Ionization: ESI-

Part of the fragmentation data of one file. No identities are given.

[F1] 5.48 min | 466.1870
422.1976 (100) | 466.1811 (99) | 407.1739 (45) | 351.1112 (23) | 366.1348 (21) | 175.0765 (18) | 390.1714 (10) | 364.1190 (7) | 397.0798 (6) | 175.0277 (6)

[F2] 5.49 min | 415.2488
415.2489 (100)

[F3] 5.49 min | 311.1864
311.1864 (100) | 307.1912 (10)

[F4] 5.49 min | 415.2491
415.2517 (100) | 194.0584 (59) | 150.0686 (16)

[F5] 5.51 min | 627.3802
626.3769 (100) | 627.3801 (35)

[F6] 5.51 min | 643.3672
61.9881 (100) | 643.3677 (29) | 580.3727 (4)

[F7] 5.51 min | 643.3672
61.9880 (100) | 643.3677 (33) | 580.3707 (3)

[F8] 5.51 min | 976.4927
395.1137 (100) | 976.4927 (51) | 396.1170 (24) | 313.2386 (20) | 365.1031 (12) | 366.1101 (5) | 397.1195 (4) | 314.2419 (4) | 369.0981 (2)

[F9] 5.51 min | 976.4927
580.3723 (100)

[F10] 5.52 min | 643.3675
61.9882 (100) | 643.3682 (31) | 580.3707 (4)

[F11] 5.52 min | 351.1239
351.1238 (100)

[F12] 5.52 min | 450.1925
191.0718 (100) | 450.1866 (65) | 381.1223 (30) | 175.0278 (15) | 152.9961 (13)

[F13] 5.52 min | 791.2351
791.2354 (100)

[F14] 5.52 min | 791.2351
395.1140 (100) | 383.1142 (63) | 283.0615 (41) | 351.1241 (37) | 297.0409 (15) | 327.0510 (14) | 365.1032 (13) | 163.0039 (12) | 137.0246 (10) | 255.0667 (9) | 791.2355 (7) | 299.0562 (7) | 235.0981 (6) | 321.1137 (5) | 333.1135 (3) | 366.1108 (3) | 382.1057 (3)

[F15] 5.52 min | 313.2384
313.2380 (100) | 313.1821 (19)

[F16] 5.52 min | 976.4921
580.3719 (100) | 976.4948 (8) | 327.2040 (8) | 455.3240 (5) | 313.1881 (4) | 88.0404 (4)

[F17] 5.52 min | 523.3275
523.3344 (100) | 477.3275 (40)

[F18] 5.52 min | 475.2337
475.2337 (100)

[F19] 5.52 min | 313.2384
313.2384 (100)

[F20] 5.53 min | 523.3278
523.3272 (100) | 477.3227 (48)

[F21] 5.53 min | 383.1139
383.1139 (100)

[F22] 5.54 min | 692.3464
692.3464 (100)

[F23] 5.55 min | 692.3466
692.3455 (100) | 656.3704 (99) | 361.1554 (21) | 531.3216 (11) | 638.4144 (10) | 592.3717 (7)

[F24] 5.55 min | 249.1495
112.9856 (100) | 174.9559 (80) | 116.9285 (32) | 249.1494 (30) | 89.0243 (22) | 96.9600 (11) | 115.9207 (11) | 227.1651 (10) | 239.1651 (9) | 242.9433 (9) | 146.9611 (8) | 215.1650 (7)

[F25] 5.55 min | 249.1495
249.1499 (100) | 205.1599 (95)

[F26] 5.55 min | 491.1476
491.1480 (100)

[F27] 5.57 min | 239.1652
239.1652 (100)

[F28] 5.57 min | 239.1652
239.1654 (100) | 59.0136 (95)

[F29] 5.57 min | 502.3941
501.3907 (100) | 502.3940 (30)

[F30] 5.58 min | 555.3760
555.3761 (100)

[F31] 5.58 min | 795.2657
316.0588 (100) | 284.0692 (75) | 298.0482 (70) | 266.0585 (65) | 251.0352 (27) | 397.1292 (24) | 237.0559 (21) | 328.0590 (17) | 265.0505 (15) | 286.0485 (9) | 254.0590 (8) | 238.0631 (6)

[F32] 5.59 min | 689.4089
61.9880 (100) | 484.2773 (3)

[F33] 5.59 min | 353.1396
353.1396 (100)

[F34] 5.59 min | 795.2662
795.2663 (100)

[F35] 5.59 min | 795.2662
316.0591 (100) | 397.1295 (80) | 284.0692 (72) | 298.0485 (50) | 266.0587 (28) | 385.1294 (12) | 328.0591 (11) | 353.1399 (11) | 795.2647 (8) | 367.1194 (6) | 299.0561 (4) | 168.0429 (3) | 124.0168 (2) | 286.0492 (2) | 153.0192 (2)

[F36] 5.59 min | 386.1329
385.1294 (100) | 386.1327 (23)

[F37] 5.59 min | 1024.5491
498.2931 (100) | 484.2775 (81)

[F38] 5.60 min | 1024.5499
1024.5500 (100)

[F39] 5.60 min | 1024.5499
626.4144 (100) | 484.2778 (66) | 498.2947 (35)

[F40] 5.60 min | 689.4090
61.9880 (100) | 484.2773 (2)

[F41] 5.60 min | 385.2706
385.2706 (100)

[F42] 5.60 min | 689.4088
662.3904 (100) | 664.3885 (35) | 663.3934 (35) | 672.4189 (28) | 626.4133 (27) | 689.4088 (21) | 385.2706 (16) | 385.1293 (13) | 665.3907 (11) | 673.4217 (11) | 627.4166 (9) | 386.2741 (4) | 386.1325 (3) | 674.4242 (2) | 628.4194 (2) | 666.3936 (2)

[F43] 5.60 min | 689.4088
61.9880 (100) | 689.4097 (25) | 484.2776 (3)

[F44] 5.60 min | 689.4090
61.9880 (100) | 689.4097 (32) | 484.2780 (3)

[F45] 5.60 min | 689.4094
61.9881 (100) | 689.4103 (30) | 484.2777 (3) | 626.4138 (2)

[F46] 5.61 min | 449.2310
449.2311 (100)

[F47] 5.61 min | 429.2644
429.2661 (100) | 208.0739 (9)

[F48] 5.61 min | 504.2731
504.2731 (100)

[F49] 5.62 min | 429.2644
429.2668 (100)

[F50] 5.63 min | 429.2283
429.2284 (100)

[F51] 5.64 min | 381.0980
381.0982 (100)
